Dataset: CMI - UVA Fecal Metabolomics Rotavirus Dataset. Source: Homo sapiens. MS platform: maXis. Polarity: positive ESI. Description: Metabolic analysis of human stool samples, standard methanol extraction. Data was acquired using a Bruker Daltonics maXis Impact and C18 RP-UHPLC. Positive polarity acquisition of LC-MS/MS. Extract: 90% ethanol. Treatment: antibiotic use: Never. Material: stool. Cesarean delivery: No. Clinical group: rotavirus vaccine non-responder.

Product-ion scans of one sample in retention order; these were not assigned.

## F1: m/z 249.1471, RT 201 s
93.0684 , 142 | 98.9791 , 212 | 105.0702 , 354 | 106.0264 , 142 | 107.0504 , 200 | 111.0447 , 162 | 125.0406 , 212 | 133.0329 , 175 | 134.0901 , 171 | 135.1046 , 158 | 137.1005 , 191 | 138.0640 , 196 | 146.0745 , 175 | 149.0986 , 200 | 150.0930 , 166 | 169.0430 , 146 | 179.1547 , 142 | 183.0339 , 154 | 187.1276 , 142 | 192.0695 , 216 | 217.2521 , 150 | 219.2388 , 150 | 227.1164 , 150 | 232.1253 , 150 | 233.0681 , 175 | 234.1718 , 179 | 241.1315 , 175 | 249.1472 , 999

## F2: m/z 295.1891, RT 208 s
81.0679 , 286 | 96.0081 , 93 | 97.0641 , 102 | 105.0749 , 93 | 111.0880 , 121 | 116.0666 , 93 | 122.0804 , 87 | 125.0589 , 97 | 135.0911 , 99 | 135.1174 , 119 | 137.0929 , 102 | 138.0966 , 229 | 141.0884 , 127 | 149.1376 , 118 | 150.0560 , 100 | 158.0698 , 91 | 163.0738 , 118 | 163.1109 , 125 | 179.1598 , 129 | 181.1269 , 102 | 192.0742 , 100 | 209.1152 , 226 | 240.1452 , 87 | 258.1542 , 104 | 275.2064 , 121 | 277.1757 , 97 | 293.2212 , 305 | 295.1892 , 999

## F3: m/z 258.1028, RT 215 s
105.0336 , 892 | 106.0375 , 142 | 112.9893 , 41 | 117.0027 , 104 | 117.0911 , 277 | 118.0937 , 92 | 123.0435 , 39 | 125.0532 , 57 | 139.0725 , 38 | 147.9851 , 44 | 154.0769 , 76 | 160.9919 , 224 | 163.0764 , 959 | 164.0795 , 999 | 165.0796 , 61 | 166.0573 , 71 | 177.0670 , 70 | 179.0031 , 346 | 184.0035 , 58 | 191.0607 , 76 | 197.0118 , 458 | 197.0852 , 365 | 206.0895 , 189 | 209.0693 , 72 | 215.0241 , 465 | 240.1260 , 70 | 255.0555 , 73 | 258.1031 , 458

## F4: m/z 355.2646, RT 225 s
77.0050 , 223 | 93.0717 , 424 | 95.0857 , 375 | 105.0694 , 361 | 111.0805 , 348 | 117.0696 , 268 | 119.0876 , 227 | 121.0670 , 259 | 129.0712 , 308 | 131.0845 , 281 | 133.1007 , 526 | 135.1175 , 500 | 153.0955 , 410 | 155.1084 , 308 | 159.1197 , 606 | 160.1211 , 214 | 183.1376 , 254 | 197.0113 , 259 | 211.1525 , 223 | 221.1558 , 268 | 246.1405 , 241 | 295.2320 , 232 | 313.0596 , 294 | 321.2136 , 259 | 340.2795 , 343 | 353.2112 , 388 | 353.2354 , 584 | 355.2693 , 999

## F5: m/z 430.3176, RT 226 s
81.0705 , 127 | 83.0868 , 68 | 85.0308 , 56 | 95.0847 , 92 | 108.0844 , 95 | 118.0926 , 109 | 123.0440 , 56 | 123.1165 , 90 | 125.0851 , 93 | 136.0633 , 102 | 143.1121 , 103 | 147.0659 , 95 | 159.1160 , 58 | 160.0739 , 75 | 175.1134 , 103 | 183.1052 , 60 | 187.0727 , 65 | 191.1809 , 78 | 192.1028 , 68 | 210.1103 , 68 | 217.0509 , 67 | 227.1306 , 61 | 262.1497 , 61 | 273.1154 , 63 | 339.1831 , 63 | 343.1166 , 57 | 395.2914 , 134 | 430.3226 , 999

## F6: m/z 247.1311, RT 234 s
84.9585 , 83 | 111.9838 , 86 | 121.0673 , 148 | 121.1065 , 83 | 125.9851 , 69 | 129.0574 , 69 | 135.0762 , 74 | 139.1021 , 55 | 147.0920 , 95 | 151.0177 , 95 | 155.1159 , 57 | 159.0641 , 67 | 162.1261 , 62 | 166.1247 , 81 | 172.1299 , 67 | 184.0792 , 67 | 193.1161 , 126 | 195.0549 , 67 | 202.1192 , 124 | 207.1431 , 93 | 211.1328 , 60 | 212.1419 , 81 | 214.1189 , 50 | 224.0301 , 57 | 227.1076 , 57 | 231.0613 , 188 | 233.1304 , 136 | 247.1345 , 999

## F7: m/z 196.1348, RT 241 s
77.0390 , 90 | 80.0474 , 157 | 82.0667 , 284 | 82.9041 , 63 | 82.9883 , 416 | 85.0646 , 69 | 94.0665 , 157 | 96.0889 , 56 | 107.0825 , 52 | 108.0760 , 71 | 109.0286 , 69 | 123.0379 , 102 | 140.0671 , 163 | 144.0938 , 71 | 149.0732 , 56 | 150.1327 , 274 | 152.0365 , 46 | 157.0206 , 67 | 172.1138 , 71 | 177.1610 , 88 | 177.9541 , 82 | 184.0957 , 65 | 196.1359 , 999

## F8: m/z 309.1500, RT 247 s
89.0227 , 204 | 95.0840 , 168 | 105.0680 , 171 | 107.0491 , 323 | 107.0860 , 320 | 120.0606 , 160 | 120.0887 , 248 | 129.0645 , 179 | 131.0502 , 475 | 137.0587 , 326 | 147.0463 , 560 | 149.0593 , 212 | 161.0577 , 439 | 162.0698 , 326 | 163.0750 , 171 | 171.0781 , 141 | 178.0773 , 422 | 179.1461 , 149 | 180.0961 , 199 | 208.0974 , 141 | 221.0591 , 160 | 227.0734 , 273 | 235.0770 , 359 | 253.0909 , 182 | 267.1015 , 152 | 267.1596 , 144 | 269.1357 , 681 | 309.1472 , 999

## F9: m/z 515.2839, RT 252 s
81.0688 , 64 | 93.0694 , 63 | 105.0682 , 48 | 135.1142 , 33 | 141.1269 , 36 | 165.1366 , 42 | 170.0963 , 35 | 200.0866 , 34 | 205.0199 , 41 | 226.1363 , 55 | 256.1528 , 37 | 269.1370 , 999 | 270.1401 , 203 | 326.1182 , 36 | 328.1869 , 37 | 348.2133 , 48 | 357.2831 , 41 | 359.1859 , 36 | 359.2445 , 52 | 361.1947 , 33 | 401.3453 , 43 | 468.2374 , 36 | 481.2883 , 49 | 495.2768 , 33 | 512.2757 , 35 | 512.3535 , 38 | 513.2387 , 37 | 513.3405 , 33

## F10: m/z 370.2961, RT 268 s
85.0277 , 884 | 86.0332 , 40 | 93.0713 , 63 | 98.0589 , 39 | 109.0665 , 43 | 116.0718 , 144 | 131.0876 , 72 | 134.9834 , 53 | 144.1019 , 84 | 161.0952 , 42 | 163.0171 , 39 | 169.0144 , 64 | 175.0820 , 45 | 180.9883 , 49 | 181.9901 , 49 | 184.1027 , 41 | 192.1806 , 43 | 193.1587 , 51 | 215.0621 , 45 | 221.0756 , 45 | 225.0302 , 40 | 239.1624 , 39 | 311.2163 , 88 | 312.2359 , 51 | 314.2439 , 40 | 326.2927 , 46 | 355.2812 , 49 | 370.3010 , 999

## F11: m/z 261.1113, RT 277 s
81.0720 , 95 | 109.1027 , 82 | 110.1198 , 32 | 112.9504 , 84 | 118.9363 , 95 | 159.1171 , 92 | 171.1176 , 68 | 176.9888 , 58 | 179.0244 , 63 | 188.1126 , 68 | 227.1470 , 63 | 242.1098 , 118 | 261.1130 , 999

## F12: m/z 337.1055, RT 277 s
79.0528 , 25 | 85.0304 , 30 | 86.0311 , 28 | 93.0701 , 27 | 107.0853 , 26 | 112.0901 , 32 | 128.0696 , 27 | 130.0818 , 38 | 142.0788 , 29 | 152.0708 , 29 | 152.9978 , 30 | 191.0415 , 32 | 197.0120 , 43 | 209.1522 , 25 | 213.1700 , 36 | 226.0954 , 29 | 233.1567 , 31 | 236.9493 , 27 | 242.1030 , 45 | 273.7014 , 25 | 274.1573 , 28 | 274.2012 , 32 | 277.2231 , 25 | 291.1910 , 25 | 335.1816 , 46 | 335.2209 , 999 | 335.2776 , 33 | 337.1097 , 713

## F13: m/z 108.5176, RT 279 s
77.9994 , 157 | 87.0045 , 999 | 96.0082 , 323 | 105.0381 , 97

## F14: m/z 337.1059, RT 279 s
99.0457 , 42 | 99.0802 , 38 | 109.0637 , 31 | 127.0330 , 39 | 133.0636 , 40 | 134.1049 , 34 | 139.0781 , 37 | 141.0682 , 34 | 150.0640 , 41 | 159.0387 , 38 | 169.0832 , 37 | 170.9919 , 43 | 176.1224 , 33 | 195.1011 , 69 | 202.1635 , 38 | 209.0031 , 38 | 210.0525 , 42 | 217.0077 , 47 | 217.1835 , 44 | 231.0528 , 36 | 233.1232 , 34 | 266.1882 , 33 | 275.2065 , 40 | 292.1528 , 58 | 295.1911 , 34 | 321.2450 , 49 | 335.2220 , 999 | 337.1097 , 979

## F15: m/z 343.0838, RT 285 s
77.0384 , 128 | 81.0332 , 27 | 95.0483 , 41 | 105.0336 , 999 | 106.0376 , 54 | 132.9743 , 27 | 149.0606 , 670 | 150.0645 , 78 | 150.9844 , 30 | 152.9836 , 25 | 153.9914 , 27 | 163.0770 , 28 | 164.9999 , 19 | 194.9743 , 36 | 212.9855 , 28 | 214.9862 , 29 | 220.9915 , 20 | 226.9843 , 20 | 239.0018 , 30 | 265.0095 , 55 | 267.0163 , 129 | 269.0148 , 28 | 281.0337 , 34 | 283.0279 , 237 | 284.0307 , 40 | 285.0285 , 174 | 286.0333 , 36 | 287.0232 , 74

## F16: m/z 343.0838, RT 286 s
77.0071 , 17 | 77.0373 , 94 | 95.0479 , 24 | 105.0333 , 999 | 106.0375 , 99 | 149.0608 , 611 | 150.0627 , 42 | 150.9832 , 61 | 152.9842 , 24 | 153.0999 , 18 | 153.9924 , 21 | 163.0784 , 60 | 164.9923 , 23 | 170.9941 , 39 | 194.9698 , 21 | 216.9805 , 19 | 232.9949 , 20 | 239.0018 , 55 | 265.0208 , 63 | 267.0190 , 98 | 268.0139 , 19 | 269.0132 , 47 | 271.0041 , 26 | 281.0366 , 21 | 283.0284 , 286 | 284.0332 , 53 | 285.0264 , 146 | 287.0225 , 92

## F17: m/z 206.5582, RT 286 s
77.0211 , 19 | 77.0379 , 74 | 84.9502 , 27 | 90.0013 , 30 | 95.0481 , 58 | 97.1050 , 25 | 105.0343 , 999 | 106.0371 , 86 | 110.0686 , 19 | 119.0479 , 30 | 121.0682 , 27 | 123.0818 , 32 | 126.0449 , 37 | 132.9658 , 22 | 141.0870 , 27 | 143.9976 , 21 | 147.9844 , 19 | 150.9840 , 29 | 151.0778 , 27 | 154.9749 , 21 | 160.9703 , 25 | 160.9953 , 60 | 162.1003 , 25 | 179.0022 , 126 | 196.1247 , 49 | 197.0139 , 132 | 197.0811 , 20 | 204.0544 , 27

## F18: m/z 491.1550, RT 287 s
77.0390 , 25 | 86.0949 , 15 | 91.0568 , 18 | 95.0845 , 14 | 105.0336 , 147 | 116.9998 , 17 | 144.1013 , 19 | 149.0611 , 136 | 150.0634 , 30 | 160.9912 , 93 | 174.0633 , 13 | 179.0022 , 49 | 184.0772 , 14 | 197.0077 , 52 | 215.0229 , 65 | 286.0749 , 10 | 334.0416 , 12 | 334.0965 , 999 | 335.0987 , 76 | 371.0805 , 15 | 475.1008 , 32

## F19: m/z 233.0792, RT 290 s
102.9716 , 730 | 105.0328 , 442 | 165.0898 , 557 | 169.9906 , 596 | 173.1573 , 653 | 177.0045 , 500 | 181.1151 , 999 | 183.0189 , 653 | 188.0876 , 384 | 191.1638 , 596 | 193.0824 , 557 | 208.9816 , 653 | 217.1900 , 672 | 228.0650 , 672

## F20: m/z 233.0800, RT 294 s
77.0190 , 56 | 84.9549 , 115 | 85.0408 , 146 | 97.0965 , 104 | 115.0751 , 202 | 116.9998 , 84 | 121.0298 , 97 | 124.0840 , 111 | 151.0086 , 143 | 157.0178 , 97 | 176.9825 , 94 | 187.1215 , 146 | 212.0701 , 66 | 215.0228 , 73 | 215.1492 , 77 | 231.0872 , 143 | 233.0773 , 999

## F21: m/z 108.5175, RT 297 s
78.0019 , 584 | 87.0037 , 999 | 88.0081 , 207 | 96.0109 , 364 | 104.0365 , 195

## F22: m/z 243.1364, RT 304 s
97.1032 , 188 | 99.0786 , 150 | 118.0691 , 113 | 120.0812 , 161 | 121.0779 , 143 | 139.0023 , 41 | 148.1175 , 86 | 161.9660 , 83 | 175.0264 , 150 | 176.9810 , 116 | 189.1707 , 199 | 191.1712 , 101 | 197.0212 , 90 | 201.1356 , 79 | 206.0244 , 146 | 224.1723 , 98 | 233.0773 , 124 | 243.1374 , 999

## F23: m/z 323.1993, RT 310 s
79.0527 , 28 | 81.0705 , 33 | 90.9956 , 30 | 98.9841 , 32 | 109.0057 , 203 | 110.0091 , 32 | 119.0809 , 38 | 121.1067 , 29 | 135.1161 , 36 | 136.9758 , 46 | 136.9994 , 999 | 139.1110 , 33 | 148.0108 , 31 | 155.0112 , 116 | 165.1250 , 45 | 184.0719 , 45 | 187.0280 , 30 | 193.0615 , 110 | 202.1319 , 30 | 211.0721 , 438 | 212.0803 , 63 | 215.8710 , 35 | 251.1187 , 34 | 258.1467 , 35 | 267.1338 , 111 | 289.2531 , 29 | 305.2069 , 40 | 321.2438 , 56

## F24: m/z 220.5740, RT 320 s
77.0367 , 77 | 81.0368 , 170 | 81.0687 , 208 | 95.0480 , 96 | 100.9724 , 73 | 105.0330 , 999 | 106.0743 , 123 | 108.9742 , 143 | 112.9683 , 139 | 116.9725 , 89 | 117.0022 , 120 | 119.0470 , 189 | 131.0028 , 123 | 139.9197 , 127 | 146.0728 , 158 | 146.9962 , 131 | 150.9838 , 96 | 155.9874 , 77 | 164.9744 , 143 | 168.9820 , 127 | 178.9699 , 127 | 178.9987 , 162 | 180.0111 , 189 | 182.9740 , 131 | 196.9899 , 150 | 197.0142 , 409 | 200.9870 , 147 | 215.0238 , 675

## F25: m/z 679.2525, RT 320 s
109.0743 , 38 | 111.1206 , 25 | 121.0709 , 26 | 128.0617 , 24 | 133.0884 , 55 | 149.0983 , 21 | 208.1284 , 21 | 238.9384 , 31 | 294.1631 , 21 | 320.1941 , 20 | 336.2311 , 29 | 337.1076 , 999 | 338.1106 , 155 | 338.1574 , 29 | 343.1920 , 20 | 361.1344 , 19 | 365.1388 , 447 | 365.2205 , 21 | 366.1401 , 36 | 387.6768 , 29 | 464.2937 , 19 | 465.0665 , 21 | 485.2921 , 25 | 491.3064 , 19 | 521.9598 , 22 | 659.4520 , 22 | 665.3929 , 24 | 676.4774 , 27

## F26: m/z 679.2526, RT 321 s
91.0534 , 34 | 101.0615 , 34 | 118.0699 , 36 | 135.1167 , 34 | 136.9210 , 45 | 139.0432 , 39 | 142.1239 , 39 | 147.1204 , 41 | 149.0952 , 58 | 161.1363 , 39 | 182.1020 , 41 | 273.1878 , 39 | 287.1757 , 45 | 299.1418 , 39 | 301.0425 , 42 | 303.0551 , 41 | 332.2294 , 38 | 337.1059 , 999 | 338.1093 , 233 | 365.1360 , 529 | 366.1416 , 89 | 372.7176 , 42 | 403.0934 , 35 | 409.2458 , 36 | 418.2513 , 36 | 420.2910 , 34 | 561.3256 , 37 | 677.4357 , 39

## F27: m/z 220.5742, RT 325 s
77.0364 , 55 | 81.0316 , 103 | 82.0636 , 65 | 95.0490 , 88 | 105.0093 , 63 | 105.0342 , 999 | 105.0759 , 75 | 112.9717 , 54 | 112.9919 , 73 | 137.9806 , 71 | 149.9876 , 82 | 150.9922 , 77 | 160.9958 , 86 | 161.9953 , 63 | 163.0749 , 111 | 164.9894 , 75 | 166.0053 , 86 | 179.0041 , 237 | 183.0327 , 77 | 184.0072 , 57 | 188.8654 , 71 | 189.0429 , 75 | 197.0117 , 375 | 204.9719 , 57 | 205.1207 , 57 | 209.0250 , 63 | 210.9980 , 67 | 215.0170 , 73

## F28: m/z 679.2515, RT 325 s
105.0332 , 63 | 117.0900 , 39 | 122.0744 , 66 | 167.0377 , 57 | 211.0935 , 45 | 270.1067 , 44 | 319.1917 , 93 | 320.1977 , 45 | 322.3066 , 39 | 333.1795 , 47 | 337.1070 , 779 | 337.2031 , 230 | 337.2415 , 48 | 338.1107 , 255 | 338.2160 , 43 | 339.2621 , 45 | 341.2096 , 47 | 349.2224 , 47 | 351.1941 , 70 | 355.2137 , 50 | 365.1381 , 999 | 366.1433 , 349 | 367.1455 , 91 | 369.2022 , 52 | 676.3313 , 45 | 676.4307 , 104 | 676.8956 , 59 | 677.3861 , 81

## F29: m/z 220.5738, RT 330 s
77.0418 , 32 | 91.9374 , 28 | 92.0079 , 39 | 95.0490 , 25 | 96.0857 , 27 | 105.0338 , 999 | 106.0368 , 92 | 116.9982 , 53 | 134.0597 , 24 | 134.9716 , 33 | 146.1064 , 23 | 147.0202 , 34 | 152.9898 , 47 | 156.0927 , 30 | 160.9921 , 75 | 167.9800 , 28 | 170.9970 , 25 | 173.1374 , 29 | 176.0111 , 28 | 178.9991 , 244 | 180.0031 , 47 | 195.0182 , 28 | 197.0109 , 99 | 198.0109 , 49 | 201.0867 , 25 | 209.0697 , 59 | 215.0233 , 164 | 218.0652 , 40

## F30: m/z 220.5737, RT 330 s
81.0323 , 62 | 95.0505 , 105 | 105.0333 , 999 | 106.0411 , 34 | 109.1067 , 40 | 118.0402 , 38 | 126.9871 , 58 | 144.9989 , 32 | 148.0727 , 36 | 149.9811 , 33 | 150.9473 , 33 | 152.9883 , 36 | 159.1207 , 36 | 160.9937 , 31 | 163.0764 , 158 | 172.9937 , 33 | 179.0029 , 228 | 180.9988 , 37 | 193.0166 , 32 | 194.9934 , 29 | 197.0116 , 240 | 197.9806 , 36 | 198.0166 , 50 | 209.0671 , 41 | 212.9812 , 36 | 215.0244 , 188 | 216.0280 , 42 | 218.0694 , 35

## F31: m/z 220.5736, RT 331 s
77.0380 , 60 | 79.0552 , 43 | 81.0339 , 110 | 91.0528 , 40 | 95.0508 , 39 | 105.0333 , 999 | 107.0378 , 36 | 117.0024 , 34 | 132.9798 , 39 | 133.9762 , 33 | 138.9758 , 36 | 152.9844 , 34 | 153.9927 , 60 | 160.9885 , 62 | 161.9942 , 33 | 163.0752 , 185 | 163.1181 , 33 | 164.9620 , 32 | 164.9907 , 36 | 179.0027 , 175 | 180.0128 , 51 | 187.0090 , 54 | 189.1254 , 31 | 194.0267 , 37 | 197.0150 , 63 | 209.0223 , 37 | 212.9845 , 35 | 215.0227 , 199

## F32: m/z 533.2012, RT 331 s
77.0385 , 23 | 89.0604 , 17 | 105.0334 , 349 | 106.0376 , 43 | 160.9917 , 77 | 163.0755 , 257 | 164.0799 , 18 | 179.0033 , 84 | 197.0135 , 76 | 215.0253 , 73 | 249.0939 , 17 | 261.0767 , 13 | 301.0392 , 17 | 301.1113 , 181 | 302.1153 , 22 | 310.1167 , 14 | 319.0549 , 16 | 362.1283 , 999 | 362.6952 , 11 | 363.1324 , 146 | 364.1254 , 19 | 381.1013 , 18 | 399.1129 , 50 | 400.1183 , 13 | 503.1385 , 145 | 504.1460 , 44 | 521.1545 , 55 | 522.1461 , 14

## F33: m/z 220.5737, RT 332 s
77.0385 , 138 | 81.0286 , 44 | 82.9645 , 36 | 95.0483 , 33 | 105.0338 , 999 | 106.0379 , 150 | 117.0026 , 100 | 128.9608 , 41 | 130.9989 , 33 | 133.0244 , 45 | 147.9840 , 59 | 149.1282 , 45 | 151.0735 , 42 | 153.9963 , 50 | 160.9904 , 82 | 163.0743 , 68 | 163.9118 , 42 | 175.0371 , 41 | 178.0108 , 61 | 179.0023 , 191 | 190.9925 , 50 | 193.0594 , 44 | 197.0114 , 212 | 198.0254 , 35 | 212.9872 , 60 | 215.0244 , 166 | 216.0193 , 34 | 219.0049 , 44

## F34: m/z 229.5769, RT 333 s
77.0357 , 118 | 95.0493 , 99 | 100.9586 , 45 | 105.0331 , 999 | 116.9989 , 46 | 118.9692 , 45 | 119.0158 , 46 | 131.9765 , 62 | 136.9619 , 54 | 136.9928 , 48 | 138.0345 , 58 | 139.9858 , 49 | 145.9309 , 68 | 145.9541 , 51 | 158.0853 , 39 | 160.9903 , 145 | 161.9975 , 48 | 165.0540 , 51 | 166.0031 , 45 | 179.0017 , 252 | 193.0014 , 42 | 197.0115 , 169 | 198.0201 , 58 | 208.9339 , 46 | 209.0632 , 75 | 215.0231 , 464 | 215.9862 , 61 | 218.0693 , 90

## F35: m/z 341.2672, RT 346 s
95.0196 , 17 | 95.0488 , 21 | 97.0991 , 17 | 105.0345 , 200 | 107.0833 , 15 | 115.0061 , 17 | 115.9592 , 15 | 116.9719 , 18 | 125.0956 , 29 | 127.0836 , 27 | 131.9304 , 17 | 139.0370 , 22 | 149.1336 , 29 | 163.0748 , 213 | 164.0782 , 30 | 176.9450 , 21 | 178.9386 , 21 | 193.0830 , 17 | 200.9717 , 20 | 215.0899 , 20 | 251.0767 , 18 | 256.0942 , 17 | 264.2643 , 18 | 298.2778 , 16 | 339.1036 , 18 | 339.1694 , 27 | 339.2275 , 18 | 341.2672 , 999

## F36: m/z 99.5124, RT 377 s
79.9969 , 150 | 82.0670 , 130 | 85.0242 , 181 | 88.0044 , 910 | 88.9869 , 126 | 89.0009 , 225 | 93.0032 , 130 | 96.0102 , 494 | 97.0102 , 999 | 98.0071 , 239

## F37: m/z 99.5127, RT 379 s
78.9988 , 227 | 83.0804 , 97 | 84.9447 , 132 | 87.0045 , 245 | 88.0026 , 543 | 89.0038 , 90 | 92.9468 , 79 | 93.9955 , 87 | 97.0092 , 999 | 98.0045 , 134

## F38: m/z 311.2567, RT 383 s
83.0843 , 41 | 105.0331 , 110 | 111.0840 , 50 | 126.0266 , 31 | 127.0383 , 49 | 128.9647 , 28 | 131.0457 , 36 | 137.0597 , 114 | 143.0073 , 58 | 149.0576 , 70 | 152.1251 , 49 | 167.9894 , 31 | 177.1310 , 36 | 213.9628 , 49 | 220.8729 , 25 | 228.7655 , 46 | 229.2259 , 45 | 241.1248 , 44 | 270.0252 , 17 | 273.1155 , 39 | 286.6984 , 49 | 311.2599 , 999

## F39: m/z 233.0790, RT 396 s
81.0668 , 55 | 110.8980 , 68 | 123.9769 , 103 | 127.9614 , 33 | 133.1048 , 130 | 140.9119 , 48 | 145.0983 , 120 | 146.9588 , 138 | 151.9410 , 63 | 152.9494 , 28 | 164.9722 , 98 | 187.9479 , 80 | 201.0014 , 95 | 208.9946 , 60 | 233.0815 , 999

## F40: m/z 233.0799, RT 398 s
84.9370 , 66 | 109.9283 , 91 | 115.9668 , 84 | 129.0190 , 108 | 137.9632 , 81 | 151.9364 , 74 | 154.0916 , 84 | 162.9690 , 79 | 163.0082 , 93 | 169.0020 , 71 | 181.1131 , 49 | 187.0013 , 59 | 195.0300 , 34 | 204.9984 , 57 | 209.9596 , 66 | 211.1085 , 93 | 220.1441 , 76 | 233.0806 , 999

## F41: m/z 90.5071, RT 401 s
79.9945 , 418 | 84.9910 , 953 | 85.0255 , 999 | 88.0035 , 859 | 88.0236 , 859

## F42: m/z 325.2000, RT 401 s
95.0501 , 76 | 97.0205 , 115 | 107.0832 , 73 | 121.0362 , 102 | 153.0930 , 107 | 156.8898 , 133 | 181.0851 , 115 | 186.1028 , 102 | 192.8658 , 99 | 201.0809 , 136 | 208.9257 , 92 | 209.8385 , 76 | 217.8813 , 73 | 232.8781 , 86 | 237.1184 , 89 | 243.8748 , 73 | 249.8966 , 86 | 251.1336 , 71 | 261.8933 , 144 | 263.1670 , 110 | 264.1205 , 86 | 268.8482 , 63 | 269.1331 , 76 | 279.9052 , 107 | 294.8449 , 73 | 323.1424 , 63 | 323.1770 , 60 | 325.1993 , 999

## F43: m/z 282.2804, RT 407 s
81.0675 , 343 | 85.0285 , 187 | 97.0616 , 187 | 97.1007 , 252 | 100.0726 , 153 | 103.0774 , 191 | 111.0792 , 179 | 111.1149 , 156 | 114.0951 , 255 | 121.0994 , 278 | 125.0959 , 156 | 125.1323 , 290 | 131.0695 , 145 | 153.1250 , 172 | 154.0986 , 164 | 156.1405 , 164 | 167.1848 , 214 | 167.9450 , 183 | 170.1542 , 191 | 187.0765 , 149 | 189.0221 , 168 | 192.8700 , 149 | 202.8942 , 145 | 207.1988 , 160 | 247.2425 , 355 | 261.8904 , 389 | 266.2592 , 221 | 282.2825 , 999

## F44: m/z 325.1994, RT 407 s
83.0512 , 63 | 85.0882 , 90 | 109.1010 , 51 | 115.0658 , 112 | 115.9606 , 77 | 121.0645 , 84 | 124.9040 , 73 | 135.9657 , 75 | 213.0814 , 63 | 220.8504 , 55 | 230.8417 , 43 | 233.9081 , 55 | 234.9295 , 47 | 249.1861 , 51 | 261.9066 , 108 | 263.8920 , 98 | 269.1338 , 33 | 279.9103 , 35 | 290.8855 , 57 | 305.6763 , 67 | 307.2618 , 65 | 313.6809 , 71 | 314.3732 , 24 | 325.2015 , 999

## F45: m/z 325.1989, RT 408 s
95.9969 , 158 | 97.1003 , 120 | 102.9685 , 117 | 123.0738 , 117 | 154.0013 , 113 | 167.8564 , 110 | 172.9830 , 86 | 180.0201 , 137 | 212.8787 , 89 | 215.8860 , 106 | 230.8602 , 130 | 231.9043 , 148 | 233.9032 , 103 | 238.1221 , 89 | 256.8848 , 82 | 261.8939 , 165 | 267.9684 , 86 | 269.1302 , 89 | 269.1581 , 117 | 270.1449 , 86 | 274.0233 , 86 | 279.6904 , 172 | 279.8538 , 137 | 280.0535 , 82 | 284.9109 , 86 | 295.0452 , 120 | 303.0118 , 96 | 325.1975 , 999

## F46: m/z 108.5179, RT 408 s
86.0040 , 216 | 87.0049 , 356 | 88.0047 , 427 | 89.0003 , 164 | 96.0091 , 479 | 97.0104 , 999 | 97.9513 , 129 | 106.0152 , 871

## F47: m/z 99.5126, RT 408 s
78.9987 , 193 | 79.9953 , 120 | 84.9470 , 52 | 87.0054 , 111 | 88.0036 , 698 | 89.0023 , 360 | 97.0103 , 999 | 97.0768 , 91 | 97.1072 , 48 | 98.0096 , 208

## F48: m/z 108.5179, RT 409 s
78.9969 , 64 | 87.0028 , 940 | 96.0091 , 719 | 97.0102 , 999 | 98.0159 , 245 | 98.9431 , 187 | 106.0160 , 748 | 107.0097 , 228

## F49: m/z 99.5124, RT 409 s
79.0028 , 95 | 83.9968 , 68 | 87.0052 , 86 | 87.9833 , 57 | 88.0034 , 549 | 88.9999 , 113 | 92.9465 , 63 | 93.0036 , 65 | 97.0085 , 999 | 98.0075 , 320

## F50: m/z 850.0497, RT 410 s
95.0864 , 84 | 123.1150 , 76 | 125.0983 , 80 | 126.0583 , 80 | 165.1261 , 78 | 166.9924 , 86 | 181.0799 , 86 | 217.8947 , 72 | 230.9149 , 76 | 232.9214 , 87 | 245.1517 , 89 | 247.1529 , 72 | 247.9232 , 93 | 256.9501 , 70 | 309.1318 , 76 | 339.9529 , 70 | 365.1334 , 82 | 419.2718 , 74 | 431.9542 , 82 | 536.3581 , 78 | 543.5008 , 84 | 597.0583 , 70 | 654.9598 , 70 | 655.9775 , 115 | 675.9739 , 175 | 807.9980 , 999 | 809.0157 , 278 | 809.9044 , 95

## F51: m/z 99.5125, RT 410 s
78.9984 , 128 | 83.9954 , 103 | 87.0057 , 54 | 88.0039 , 420 | 88.0660 , 62 | 89.0020 , 109 | 93.0568 , 45 | 97.0094 , 999 | 98.0080 , 231
